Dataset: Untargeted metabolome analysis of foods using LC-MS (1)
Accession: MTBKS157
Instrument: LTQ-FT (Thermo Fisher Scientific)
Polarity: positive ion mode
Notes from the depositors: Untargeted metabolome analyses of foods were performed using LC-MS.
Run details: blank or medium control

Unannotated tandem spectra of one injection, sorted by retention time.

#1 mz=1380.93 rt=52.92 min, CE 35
MZ        Rel. Int.
-------------------
371.70    60
1210.15   36
1296.35   100
1360.87   41

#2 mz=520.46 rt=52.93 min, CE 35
MZ        Rel. Int.
-------------------
323.02    43
502.95    100

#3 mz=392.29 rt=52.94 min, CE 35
MZ        Rel. Int.
-------------------
127.07    46
143.14    24
148.91    100
150.08    78
155.14    90
167.09    69
168.92    29
259.75    40
260.83    65
278.93    30
279.98    48
296.99    35
325.39    53
335.19    25
343.20    76
346.97    38
356.14    61
356.90    37
362.83    51
374.16    68
374.95    64
383.31    63

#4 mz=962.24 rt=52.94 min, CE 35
MZ        Rel. Int.
-------------------
406.52    39
466.21    81
629.27    100
678.73    80
947.62    43

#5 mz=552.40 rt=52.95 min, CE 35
MZ        Rel. Int.
-------------------
462.44    85
482.09    66
509.51    100

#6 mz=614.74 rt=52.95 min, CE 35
MZ        Rel. Int.
-------------------
327.12    100

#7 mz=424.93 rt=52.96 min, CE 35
MZ        Rel. Int.
-------------------
188.07    97
284.30    58
301.16    54
330.18    85
371.36    85
379.12    100
395.04    62
407.11    43

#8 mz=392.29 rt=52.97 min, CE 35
MZ        Rel. Int.
-------------------
149.06    71
150.00    27
167.06    32
167.83    30
169.00    23
187.43    14
211.18    11
261.16    40
268.33    19
279.46    69
280.11    100
314.35    39
320.15    11
329.06    13
338.10    11
343.17    35
349.72    14
350.84    10
351.53    14
371.45    26
374.13    38
375.05    69

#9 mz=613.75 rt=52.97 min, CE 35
MZ        Rel. Int.
-------------------
554.52    56
577.18    100

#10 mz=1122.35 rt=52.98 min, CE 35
MZ        Rel. Int.
-------------------
747.30    15
778.00    36
779.01    18
790.06    12
878.11    61
879.15    19
890.07    100
969.95    12
990.09    78
991.26    5
1122.11   28

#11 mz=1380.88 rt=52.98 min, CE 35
MZ        Rel. Int.
-------------------
497.21    19
701.72    28
1021.12   100
1320.26   29

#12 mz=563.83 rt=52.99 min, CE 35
MZ        Rel. Int.
-------------------
289.95    60
313.37    74
462.11    27
476.98    91
504.10    100
528.34    94
545.57    46

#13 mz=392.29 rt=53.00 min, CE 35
MZ        Rel. Int.
-------------------
135.13    19
146.94    30
149.08    39
150.07    45
155.29    14
167.90    60
169.34    20
190.95    35
237.12    71
246.96    12
254.22    15
255.21    12
256.73    18
260.05    12
260.69    31
278.60    54
296.99    55
342.88    100
375.31    26

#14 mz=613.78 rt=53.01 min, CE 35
MZ        Rel. Int.
-------------------
242.96    100
243.57    28
371.10    71
541.34    57
611.89    54

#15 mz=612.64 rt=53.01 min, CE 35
MZ        Rel. Int.
-------------------
281.18    35
408.84    23
509.33    20
575.86    76
592.28    100

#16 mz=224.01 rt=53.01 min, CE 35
MZ        Rel. Int.
-------------------
132.10    2
177.67    3
182.93    100
200.92    7
206.51    21
207.24    87

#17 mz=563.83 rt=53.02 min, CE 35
MZ        Rel. Int.
-------------------
162.72    9
255.09    20
313.47    21
370.98    79
483.18    7
489.38    31
545.97    100

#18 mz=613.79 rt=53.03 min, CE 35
MZ        Rel. Int.
-------------------
218.26    42
270.99    8
311.35    73
314.52    24
449.10    33
482.72    33
596.24    100
596.99    18

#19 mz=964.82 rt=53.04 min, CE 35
MZ        Rel. Int.
-------------------
333.03    100

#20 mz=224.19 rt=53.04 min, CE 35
MZ        Rel. Int.
-------------------
138.92    5
182.96    100
193.26    4
200.81    8
207.03    82

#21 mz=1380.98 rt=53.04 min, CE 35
MZ        Rel. Int.
-------------------
815.63    100
1290.14   65

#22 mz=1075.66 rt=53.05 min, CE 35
MZ        Rel. Int.
-------------------
573.90    23
853.64    28
1016.85   100

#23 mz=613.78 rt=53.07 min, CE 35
MZ        Rel. Int.
-------------------
501.42    52
595.47    100
596.17    52

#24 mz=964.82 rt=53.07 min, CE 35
MZ        Rel. Int.
-------------------
779.55    29
831.37    15
888.23    100

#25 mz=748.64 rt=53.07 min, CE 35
MZ        Rel. Int.
-------------------
613.90    36
617.39    100
748.94    74

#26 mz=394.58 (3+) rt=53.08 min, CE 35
MZ        Rel. Int.
-------------------
154.24    13
213.01    20
223.20    28
327.40    26
337.30    60
340.79    33
341.65    15
345.17    16
348.27    21
376.27    21
377.41    100

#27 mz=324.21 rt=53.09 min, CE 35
MZ        Rel. Int.
-------------------
212.05    3
268.22    100

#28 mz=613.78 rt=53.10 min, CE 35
MZ        Rel. Int.
-------------------
259.19    100
415.07    45
454.99    21
467.08    79
468.26    23
564.85    24
566.95    100
578.34    13
595.85    78
604.25    68

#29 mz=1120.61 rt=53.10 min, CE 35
MZ        Rel. Int.
-------------------
878.14    79
998.12    100
1120.59   69

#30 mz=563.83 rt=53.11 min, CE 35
MZ        Rel. Int.
-------------------
254.92    12
345.08    75
489.33    57
545.27    100
564.06    56

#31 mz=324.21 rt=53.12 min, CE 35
MZ        Rel. Int.
-------------------
268.20    100

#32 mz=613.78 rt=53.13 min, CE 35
MZ        Rel. Int.
-------------------
209.29    33
265.29    15
556.98    7
595.36    100
596.11    9

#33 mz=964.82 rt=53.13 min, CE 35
MZ        Rel. Int.
-------------------
664.17    27
911.00    55
945.69    100

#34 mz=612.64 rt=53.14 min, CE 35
MZ        Rel. Int.
-------------------
251.62    23
372.63    30
487.44    22
516.45    13
594.20    100

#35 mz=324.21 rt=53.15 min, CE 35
MZ        Rel. Int.
-------------------
212.08    4
268.19    100

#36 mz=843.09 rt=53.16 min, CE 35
MZ        Rel. Int.
-------------------
514.54    100

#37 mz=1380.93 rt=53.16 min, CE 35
MZ        Rel. Int.
-------------------
489.19    100

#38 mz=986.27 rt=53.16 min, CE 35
MZ        Rel. Int.
-------------------
345.11    100

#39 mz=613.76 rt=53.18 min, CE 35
MZ        Rel. Int.
-------------------
429.07    14
497.00    59
567.33    31
595.03    20
595.99    65
597.04    100

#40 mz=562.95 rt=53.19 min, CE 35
MZ        Rel. Int.
-------------------
371.06    19
495.23    66
544.22    100

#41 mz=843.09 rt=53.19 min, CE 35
MZ        Rel. Int.
-------------------
749.07    100
779.64    42

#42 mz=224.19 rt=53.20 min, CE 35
MZ        Rel. Int.
-------------------
154.10    3
177.86    10
180.36    6
182.36    22
182.98    100
196.29    6
205.99    3
207.09    75

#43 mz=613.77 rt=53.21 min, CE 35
MZ        Rel. Int.
-------------------
305.09    16
371.46    58
558.49    29
577.20    19
596.49    100
614.02    9

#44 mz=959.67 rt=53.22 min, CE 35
MZ        Rel. Int.
-------------------
315.10    17
398.13    12
571.29    16
912.40    100

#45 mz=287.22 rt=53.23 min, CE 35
MZ        Rel. Int.
-------------------
72.79     11
107.08    3
130.92    5
172.91    9
177.06    7
178.28    5
209.11    3
240.73    6
245.26    9
252.13    4
255.16    7
259.29    6
269.07    100

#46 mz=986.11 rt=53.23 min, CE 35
MZ        Rel. Int.
-------------------
430.64    66
871.08    93
892.35    100

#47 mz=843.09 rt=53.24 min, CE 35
MZ        Rel. Int.
-------------------
245.24    100

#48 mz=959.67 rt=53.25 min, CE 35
MZ        Rel. Int.
-------------------
420.56    52
513.32    100
912.98    63

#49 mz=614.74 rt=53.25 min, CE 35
MZ        Rel. Int.
-------------------
381.44    42
387.23    19
560.53    50
584.57    35
587.68    38
595.99    100
614.40    31

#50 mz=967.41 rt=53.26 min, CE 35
MZ        Rel. Int.
-------------------
520.52    100

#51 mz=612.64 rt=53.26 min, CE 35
MZ        Rel. Int.
-------------------
282.14    32
469.87    100
472.20    52

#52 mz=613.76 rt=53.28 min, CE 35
MZ        Rel. Int.
-------------------
326.93    100

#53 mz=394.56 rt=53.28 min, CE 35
MZ        Rel. Int.
-------------------
135.03    13
140.93    35
175.24    31
177.13    26
229.16    26
234.85    56
236.07    16
249.97    42
254.03    13
254.94    40
284.76    23
303.04    59
333.26    21
336.46    32
344.75    22
349.29    19
353.04    39
359.14    100
376.13    33
377.29    92

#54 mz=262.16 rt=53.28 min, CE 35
MZ        Rel. Int.
-------------------
170.70    15
202.26    17
204.18    10
207.25    7
209.22    16
226.74    100
238.90    24
243.87    11
245.01    67

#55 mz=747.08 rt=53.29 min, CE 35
MZ        Rel. Int.
-------------------
471.07    100
505.87    40
684.44    73

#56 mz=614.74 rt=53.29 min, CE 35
MZ        Rel. Int.
-------------------
287.21    70
370.38    47
401.61    100
519.15    59
551.15    25
597.73    64

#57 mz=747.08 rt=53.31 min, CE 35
MZ        Rel. Int.
-------------------
266.20    45
370.63    93
651.22    65
701.14    100

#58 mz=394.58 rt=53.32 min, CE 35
MZ        Rel. Int.
-------------------
124.83    15
139.17    7
151.00    4
207.30    7
227.14    19
238.89    19
259.56    14
288.48    18
307.43    23
309.37    20
321.33    8
323.15    8
334.18    34
337.28    11
345.10    7
348.71    4
350.30    5
353.14    7
358.90    11
363.04    10
376.23    26
377.28    100

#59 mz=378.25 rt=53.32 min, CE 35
MZ        Rel. Int.
-------------------
132.97    8
140.99    21
163.15    7
197.23    9
221.14    16
229.20    14
246.97    4
271.05    13
281.12    9
288.93    65
291.53    25
307.08    26
337.28    36
342.77    57
347.21    52
350.64    9
359.16    19
360.48    49
361.19    100

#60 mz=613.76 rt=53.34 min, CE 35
MZ        Rel. Int.
-------------------
338.31    34
371.37    17
567.90    100
